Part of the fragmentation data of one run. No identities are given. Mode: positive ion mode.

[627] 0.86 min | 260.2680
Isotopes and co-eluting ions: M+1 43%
- dominant (over 60%): 72.0831
- minor (5 to 25%): 47.8984, 88.0779, 106.0919, 108.8571, 123.0578, 147.0779, 157.0184, 162.9679, 164.9979, 165.1514, 169.8403, 170.1298, 171.8480, 173.0901, 177.0340, 177.9571, 180.1781, 181.0658, 183.9707, 184.9327, 187.0717, 196.9658, 200.1004, 200.7749, 235.9490, 237.2633, 242.2640

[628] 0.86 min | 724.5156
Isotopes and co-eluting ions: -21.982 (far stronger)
- dominant (over 60%): 184.0775, 724.5071
- major (25 to 60%): 364.2646, 583.5067, 665.4748
- minor (5 to 25%): 228.1651, 361.2960, 361.9347, 385.1169, 433.1045, 450.7263, 481.2200, 496.2602, 496.8490, 498.0589, 502.1320, 503.1749, 503.4271, 506.0446, 511.5700, 513.8930, 515.9149, 516.7803, 564.3401, 602.7552, 624.3162, 635.5469, 644.4315

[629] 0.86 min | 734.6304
- dominant (over 60%): 184.0813
- minor (5 to 25%): 185.0818, 186.0831

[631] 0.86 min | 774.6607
- dominant (over 60%): 758.6000
- minor (5 to 25%): 184.0794

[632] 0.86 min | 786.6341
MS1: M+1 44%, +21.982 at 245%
- dominant (over 60%): 184.0794, 786.6349

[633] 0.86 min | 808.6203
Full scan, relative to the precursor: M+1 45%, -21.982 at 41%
- dominant (over 60%): 808.6193
- major (25 to 60%): 184.0813
- trace (up to 5%): 786.6310

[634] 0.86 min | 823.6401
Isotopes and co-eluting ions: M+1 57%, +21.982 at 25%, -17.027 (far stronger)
- dominant (over 60%): 808.6232
- major (25 to 60%): 184.0794
- trace (up to 5%): 823.6307

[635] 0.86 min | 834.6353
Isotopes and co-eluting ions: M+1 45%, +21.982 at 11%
- dominant (over 60%): 834.6337
- major (25 to 60%): 184.0794

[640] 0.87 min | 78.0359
- dominant (over 60%): 40.1532, 42.0487, 43.9051, 45.0476, 50.0194, 50.2712, 51.0273, 52.0189, 53.0129, 56.6262, 58.2172, 58.4222, 58.7858, 60.7041, 61.0737, 61.2166, 61.3926, 61.7709, 62.0440, 62.5843, 65.9721, 67.4078, 67.5799, 68.3422, 69.1626, 69.7200, 70.0384

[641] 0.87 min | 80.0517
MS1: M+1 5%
- dominant (over 60%): 80.0512
- major (25 to 60%): 53.0395
- minor (5 to 25%): 78.0322
- trace (up to 5%): 41.0054, 41.9522, 45.9834, 46.9962, 47.9977, 48.9497, 50.0750, 51.0293, 54.0338, 59.0102, 62.9696, 65.0020, 69.9643, 73.9348, 77.1063

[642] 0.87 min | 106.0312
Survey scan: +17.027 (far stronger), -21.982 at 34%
- dominant (over 60%): 51.0233, 77.0397, 78.0359, 80.0500, 91.0557
- major (25 to 60%): 44.0505, 45.0655, 46.9153, 47.9081, 48.9192, 50.0224, 52.0240, 53.0415, 56.8994, 57.0712, 60.0435, 61.9400, 67.0449, 69.0131, 82.0134, 85.9593, 86.9236, 87.9342, 93.9305, 95.8732, 96.1169, 100.9065, 103.9216

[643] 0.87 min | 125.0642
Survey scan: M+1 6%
- dominant (over 60%): 80.0512, 82.0566
- major (25 to 60%): 78.0359, 81.0540, 125.0614
- minor (5 to 25%): 53.0385, 54.0442, 79.0410, 96.0701, 98.0541, 108.0375
- trace (up to 5%): 43.0378, 55.0479, 107.0581, 109.0771

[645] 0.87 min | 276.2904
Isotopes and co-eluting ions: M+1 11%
- dominant (over 60%): 274.2840
- minor (5 to 25%): 88.0765, 256.2746, 276.2893
- trace (up to 5%): 102.0930, 106.0904

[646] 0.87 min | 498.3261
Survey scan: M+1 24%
- dominant (over 60%): 376.2738
- minor (5 to 25%): 123.0578, 276.2940

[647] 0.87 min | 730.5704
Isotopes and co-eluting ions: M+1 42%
- dominant (over 60%): 184.0793, 730.5684

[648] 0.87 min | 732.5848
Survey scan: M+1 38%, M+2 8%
- dominant (over 60%): 184.0793, 732.5869
- minor (5 to 25%): 730.5684

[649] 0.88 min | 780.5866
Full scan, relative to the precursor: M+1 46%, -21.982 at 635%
- dominant (over 60%): 184.0793, 732.5831
- major (25 to 60%): 780.5882

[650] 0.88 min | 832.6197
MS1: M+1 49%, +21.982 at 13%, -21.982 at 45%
- dominant (over 60%): 832.6210
- major (25 to 60%): 184.0774, 780.5882

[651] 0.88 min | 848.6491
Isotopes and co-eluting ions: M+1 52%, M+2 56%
- dominant (over 60%): 832.6250
- major (25 to 60%): 184.0812
- minor (5 to 25%): 848.6506
- trace (up to 5%): 830.6148

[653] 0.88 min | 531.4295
- dominant (over 60%): 105.0046
- major (25 to 60%): 57.0723, 73.0288, 111.1209, 122.9425, 130.8476, 137.0228, 232.0578, 258.1227, 339.7388, 340.2571, 345.2187, 345.8613, 346.2038, 347.8636, 348.2018, 348.9575, 350.1873, 351.0451, 352.9699, 361.8999, 363.9883, 365.1905, 370.0974, 370.4409, 372.2364, 375.0344, 449.9539

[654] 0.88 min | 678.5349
- dominant (over 60%): 184.0774
- major (25 to 60%): 678.5389
- trace (up to 5%): 86.0988, 177.1144, 374.6970, 404.6561, 405.7310, 405.8415, 406.3682, 407.1505, 409.1351, 414.1421, 415.3556, 415.7395, 415.8971, 422.3448, 425.1828, 426.8914, 481.1676, 487.1636, 491.2293, 491.8899, 493.5152, 497.7797, 506.2469, 549.7821, 604.7304, 637.1882

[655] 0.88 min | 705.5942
- dominant (over 60%): 184.0793
- minor (5 to 25%): 185.0836

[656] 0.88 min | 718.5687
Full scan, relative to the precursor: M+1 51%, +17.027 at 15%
- dominant (over 60%): 184.0812, 718.5690
- minor (5 to 25%): 705.5635

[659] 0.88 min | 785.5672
- dominant (over 60%): 184.0774, 756.5846
- minor (5 to 25%): 185.0836, 663.4859
- trace (up to 5%): 123.0578

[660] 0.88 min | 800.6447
- dominant (over 60%): 785.6143
- major (25 to 60%): 184.0774, 800.6343
- minor (5 to 25%): 123.0594, 185.0856, 663.4895

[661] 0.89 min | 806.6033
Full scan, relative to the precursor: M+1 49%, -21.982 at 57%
- dominant (over 60%): 806.6063
- major (25 to 60%): 184.0812

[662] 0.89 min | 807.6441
- dominant (over 60%): 184.0812
- minor (5 to 25%): 185.0798

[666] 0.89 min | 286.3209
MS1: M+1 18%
- dominant (over 60%): 230.2546
- major (25 to 60%): 286.3235
- minor (5 to 25%): 57.0723, 62.0618, 212.2452
- trace (up to 5%): 43.0563, 44.0496, 55.0542, 67.0553, 69.0692, 71.0856, 83.0860, 87.0456, 89.0606, 91.0545, 238.2625, 250.2585, 268.1073, 268.2730

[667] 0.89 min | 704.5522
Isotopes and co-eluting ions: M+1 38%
- dominant (over 60%): 184.0795, 704.5565

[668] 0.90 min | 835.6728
- dominant (over 60%): 184.0814, 704.5528
- minor (5 to 25%): 185.0819

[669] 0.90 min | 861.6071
- dominant (over 60%): 184.0814
- major (25 to 60%): 835.6375
- minor (5 to 25%): 185.0819
- trace (up to 5%): 215.1110, 262.0576, 659.9725, 718.5432, 780.5417, 802.5568, 804.5607, 833.0110, 843.6190

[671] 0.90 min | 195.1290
- dominant (over 60%): 45.0344
- minor (5 to 25%): 40.0384, 41.0262, 42.0424, 43.0194, 45.9501, 54.9551, 57.0798, 59.0469, 60.0348, 62.9663, 66.0795, 67.0564, 70.0679, 79.0523, 89.0686, 95.0521, 120.8417, 121.0612, 121.9178, 123.0922, 124.0420, 125.0662, 125.9164, 126.1451, 133.0286, 157.1049, 163.0344

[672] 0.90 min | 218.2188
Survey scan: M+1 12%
- dominant (over 60%): 70.0667, 88.0753, 144.0852, 200.2079, 218.2222
- major (25 to 60%): 43.0572, 44.0514, 57.0734, 102.0974, 106.0890, 168.0830, 174.1921
- minor (5 to 25%): 41.9076, 42.0360, 53.0457, 55.9882, 56.9408, 71.0797, 72.0844, 127.0560, 130.0372, 145.0873, 147.0644, 148.0443, 150.1964, 153.0882, 190.0883, 201.0500

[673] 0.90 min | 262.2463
- dominant (over 60%): 70.0667, 88.0766, 200.2119
- major (25 to 60%): 71.0880, 102.0946
- minor (5 to 25%): 43.0563, 47.0454, 50.9661, 55.0531, 57.0723, 81.0743, 83.0822, 164.0499, 167.8881, 168.2015, 170.1959, 170.8602, 174.1921, 174.7899, 174.9851, 178.8244, 179.9123, 180.1669, 208.2147, 213.1696, 218.2098, 234.0984, 244.2237

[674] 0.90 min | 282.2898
- dominant (over 60%): 55.0552, 56.0482, 57.0670, 59.0491, 69.0715, 81.0705, 95.0850, 223.9772, 252.2880
- major (25 to 60%): 43.0166, 44.0067, 45.0599, 58.0340, 60.0468, 60.9464, 65.0168, 73.0277, 83.0527, 87.0417, 88.0727, 134.1071, 150.0397, 178.9748, 180.1631, 193.0331, 200.2099, 262.2692, 264.2827

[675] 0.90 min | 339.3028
- dominant (over 60%): 69.0703, 79.0573
- major (25 to 60%): 55.0552, 57.0331, 67.0564, 71.0915, 83.0822, 93.0432, 107.0844, 109.0758, 111.0870, 121.1060, 133.0740, 135.1180, 183.9251, 207.0119, 211.1451, 212.0139, 212.7492, 215.1955, 217.1399, 218.0583, 223.8826, 226.9166, 227.0542, 264.2758, 282.2785, 313.1665

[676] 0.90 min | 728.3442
- dominant (over 60%): 184.0795
- trace (up to 5%): 669.4692

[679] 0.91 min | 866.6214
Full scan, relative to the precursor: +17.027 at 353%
- dominant (over 60%): 806.6110
- minor (5 to 25%): 184.0776, 725.5824
- trace (up to 5%): 805.6134, 848.6022

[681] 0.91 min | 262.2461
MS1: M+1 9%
- dominant (over 60%): 200.2080
- major (25 to 60%): 88.0766, 102.0931, 262.2487
- minor (5 to 25%): 41.0388, 44.0496, 45.0325, 57.0713, 69.0715, 70.0667, 71.0868, 72.0844, 74.0630, 91.0558, 105.0724, 119.0716, 136.0623, 142.1635, 234.0920, 244.2106
- trace (up to 5%): 100.0417, 100.9702, 104.0020, 110.0422, 114.0617, 115.0017, 117.0712, 129.0726

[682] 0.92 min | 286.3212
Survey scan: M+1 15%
- dominant (over 60%): 230.2547
- major (25 to 60%): 286.3211
- minor (5 to 25%): 44.0514, 57.0724, 62.0607, 212.2432
- trace (up to 5%): 69.0739

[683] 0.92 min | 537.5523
- dominant (over 60%): 281.0662
- major (25 to 60%): 147.0695, 282.0637, 283.0512, 416.0552
- minor (5 to 25%): 73.0493, 123.0564, 133.0935, 148.0717, 149.0652, 150.0535, 207.0443, 221.1008, 222.0904, 223.0758, 230.2589, 281.3113, 282.2833, 286.3187, 299.3162, 300.0753, 341.0330, 342.0355, 343.0187, 415.0639, 417.0419, 504.1310, 505.1286

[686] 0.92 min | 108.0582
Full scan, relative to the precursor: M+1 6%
- dominant (over 60%): 81.0478
- minor (5 to 25%): 54.0349
- trace (up to 5%): 93.0595

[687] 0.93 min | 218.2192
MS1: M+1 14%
- dominant (over 60%): 88.0779, 218.2160
- major (25 to 60%): 70.0655, 106.0905, 145.0805, 200.2099
- minor (5 to 25%): 43.0554, 44.0505, 57.0702, 62.0607, 71.0891, 81.0452, 102.0960, 144.0886
- trace (up to 5%): 41.0415, 65.0383, 74.0582, 131.0697, 174.1940

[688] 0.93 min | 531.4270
- dominant (over 60%): 73.0301, 85.1016, 105.0047, 345.2242
- major (25 to 60%): 57.0702, 89.0606, 99.1217, 123.0190, 273.2031, 505.7352, 531.4194
- minor (5 to 25%): 47.0541, 47.9413, 71.0880, 96.9150, 97.1047, 111.1137, 113.1330, 118.0647, 121.8977, 132.1257, 142.9689, 169.2036, 171.0845, 174.0512, 187.0027, 218.2223, 241.1826

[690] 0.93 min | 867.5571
- dominant (over 60%): 184.0776, 726.5823
- major (25 to 60%): 117.0727, 385.2883, 549.4894, 690.5375
- minor (5 to 25%): 101.0775, 154.9947, 158.1406, 171.9827, 177.1108, 208.1823, 217.0157, 236.2386, 249.9763, 309.3581, 322.8854, 339.2679, 346.3663, 355.6951, 414.0710, 430.2697, 435.3423, 472.9417, 482.3094, 549.0744, 561.3166, 562.2326

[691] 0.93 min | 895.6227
- dominant (over 60%): 895.6124
- major (25 to 60%): 184.0795, 877.6061
- minor (5 to 25%): 155.0769, 168.0357, 170.0438, 177.0435, 205.2464, 229.9370, 238.1389, 241.1412, 253.8978, 256.7340, 261.1347, 273.8864, 302.6687, 307.6647, 314.1372, 327.8795, 412.7480, 413.8680, 420.6688, 422.8161, 431.0104, 449.8380, 470.4602, 754.6075, 867.5639

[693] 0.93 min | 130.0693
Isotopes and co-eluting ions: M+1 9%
- dominant (over 60%): 130.0692
- major (25 to 60%): 77.0410, 103.0567
- minor (5 to 25%): 41.0415, 105.0537, 128.0559
- trace (up to 5%): 42.0333, 44.9439, 45.9243, 50.0135, 51.0414, 53.0334, 56.0535, 57.0713, 57.9484, 58.0512, 60.9969, 62.0640, 67.9907, 70.0326, 71.0489, 71.8996, 72.0904, 74.0993, 75.0252, 75.9324, 79.8792, 81.0338

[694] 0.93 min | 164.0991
- dominant (over 60%): 123.0579
- major (25 to 60%): 78.0322, 80.0551, 120.0459
- minor (5 to 25%): 42.0360, 44.0514, 56.0514, 61.0134, 70.0632, 77.0139, 91.0223, 93.0365, 94.0491, 96.0467, 103.0582, 106.0312, 108.0493, 112.9298, 119.0486, 121.0581, 122.0637, 128.0575, 130.0692, 131.0761, 136.0623, 137.0855, 149.0789, 162.0830

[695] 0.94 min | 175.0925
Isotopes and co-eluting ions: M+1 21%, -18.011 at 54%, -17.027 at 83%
- dominant (over 60%): 132.0481
- major (25 to 60%): 130.0692
- minor (5 to 25%): 44.0496, 103.0567, 104.0507, 118.0662, 157.0802, 158.0699
- trace (up to 5%): 60.0446, 77.0422

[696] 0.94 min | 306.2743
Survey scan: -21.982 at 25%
- dominant (over 60%): 200.2119, 244.2413
- major (25 to 60%): 288.1241, 306.2711
- minor (5 to 25%): 40.9191, 57.0692, 60.0305, 70.0702, 73.0673, 87.0692, 88.0819, 97.1047, 102.0946, 108.0727, 130.0724, 132.0465, 133.0691, 136.0655, 144.1324, 147.0593, 156.1481, 157.0820, 204.1747, 214.2277, 218.1787, 232.1972, 246.2154, 260.2248

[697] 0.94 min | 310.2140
- dominant (over 60%): 310.2139
- major (25 to 60%): 57.0724, 101.0620
- minor (5 to 25%): 43.0185, 86.0989, 88.0397, 91.0598, 123.0813, 125.0977, 127.0877, 130.0708, 137.0624, 138.0613, 139.0423, 147.1172, 149.0275, 150.0379, 152.0779, 155.0787, 156.0726, 158.0982, 163.0255, 166.1301, 180.0745, 220.1031, 236.1392, 254.1464, 292.2178

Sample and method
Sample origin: Homo sapiens
Acquired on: ABI Sciex 6600 TripleTOF
Preparation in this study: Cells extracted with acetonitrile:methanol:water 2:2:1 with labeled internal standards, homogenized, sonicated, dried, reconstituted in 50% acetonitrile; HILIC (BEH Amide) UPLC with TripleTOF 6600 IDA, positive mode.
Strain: MCF-7
Genotype: wild type
Material: breast cancer cells
Sample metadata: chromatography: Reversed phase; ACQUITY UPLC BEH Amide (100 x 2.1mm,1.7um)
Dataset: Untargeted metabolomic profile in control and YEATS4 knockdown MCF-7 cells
